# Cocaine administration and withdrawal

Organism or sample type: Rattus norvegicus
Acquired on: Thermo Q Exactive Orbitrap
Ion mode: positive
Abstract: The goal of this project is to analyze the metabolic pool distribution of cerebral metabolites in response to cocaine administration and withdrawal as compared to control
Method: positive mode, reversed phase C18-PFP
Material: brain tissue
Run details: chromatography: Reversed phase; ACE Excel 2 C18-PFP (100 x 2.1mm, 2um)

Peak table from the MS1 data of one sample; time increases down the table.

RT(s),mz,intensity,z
243,590.8,4.1e4,1
243,855.4,3.8e4,-
243,582.3,3.4e4,-
243,241.1,2.9e4,-
244,129.2,7.2e4,-
244,300.3,4.3e4,-
244,161.1,7.0e4,-
244,331.3,3.4e4,-
245,302.1,3.5e4,-
245,956.1,3.0e4,-
245,836.0,2.9e4,-
245,211.3,1.2e5,-
245,420.4,8.9e4,-
245,326.1,4.0e4,-
245,974.8,3.8e4,-
245,848.2,8.7e4,-
245,915.5,7.6e4,-
245,888.5,7.2e4,1
245,913.2,6.0e4,-
245,953.3,6.0e4,-
245,612.9,4.6e4,-
245,857.6,3.5e4,-
245,403.2,3.2e4,-
246,858.7,8.4e4,1
246,928.8,6.1e4,-
246,930.4,6.0e4,1
246,853.3,5.3e4,-
246,912.5,4.5e4,-
246,851.2,4.0e4,-
246,746.1,3.8e4,-
246,996.0,3.7e4,-
246,824.8,3.5e4,-
246,987.9,3.2e4,-
246,991.8,3.1e4,-
246,696.5,2.9e4,-
246,848.9,8.5e4,-
246,922.7,8.3e4,1
246,989.9,7.9e4,-
246,926.0,6.2e4,-
246,951.8,4.2e4,-
246,996.8,4.2e4,-
246,697.3,3.5e4,1
246,818.2,3.2e4,-
246,861.0,3.1e4,-
246,945.2,3.1e4,-
246,854.7,3.1e4,-
246,818.8,3.0e4,-
247,926.5,1.2e5,-
247,435.2,1.2e5,-
247,975.5,1.2e5,1
247,643.5,1.1e5,-
247,644.2,8.3e4,-
247,921.7,8.2e4,-
247,996.4,7.0e4,-
247,955.6,7.0e4,1
247,910.9,6.2e4,-
247,418.0,4.9e4,-
247,894.8,4.6e4,-
247,794.3,4.6e4,-
247,826.3,4.5e4,-
247,695.8,4.3e4,-
247,424.0,4.1e4,-
247,820.5,4.0e4,-
247,796.9,4.0e4,1
247,862.7,3.8e4,-
247,977.2,3.7e4,-
247,832.0,3.4e4,-
247,750.6,3.3e4,-
247,948.6,3.1e4,-
247,925.4,2.9e4,-
247,626.5,2.9e4,-
247,929.3,1.2e5,-
247,426.3,8.3e4,-
247,994.3,7.6e4,-
247,835.4,7.4e4,-
247,845.5,6.7e4,-
247,745.4,6.2e4,-
247,796.4,6.1e4,-
247,892.2,5.6e4,-
247,813.0,5.1e4,1
247,895.6,4.7e4,-
247,891.1,4.3e4,-
247,888.1,3.9e4,-
247,788.6,3.5e4,-
247,635.0,3.5e4,1
247,812.3,3.5e4,-
247,778.9,3.2e4,-
247,850.8,2.9e4,-
247,728.4,2.9e4,-
248,986.8,5.3e4,-
248,893.8,4.8e4,-
248,892.8,4.5e4,-
248,899.1,4.1e4,-
248,920.6,3.9e4,1
248,834.6,3.5e4,-
248,842.9,1.1e5,1
248,844.8,6.7e4,-
248,792.4,4.7e4,1
248,972.4,4.0e4,-
248,830.6,3.7e4,-
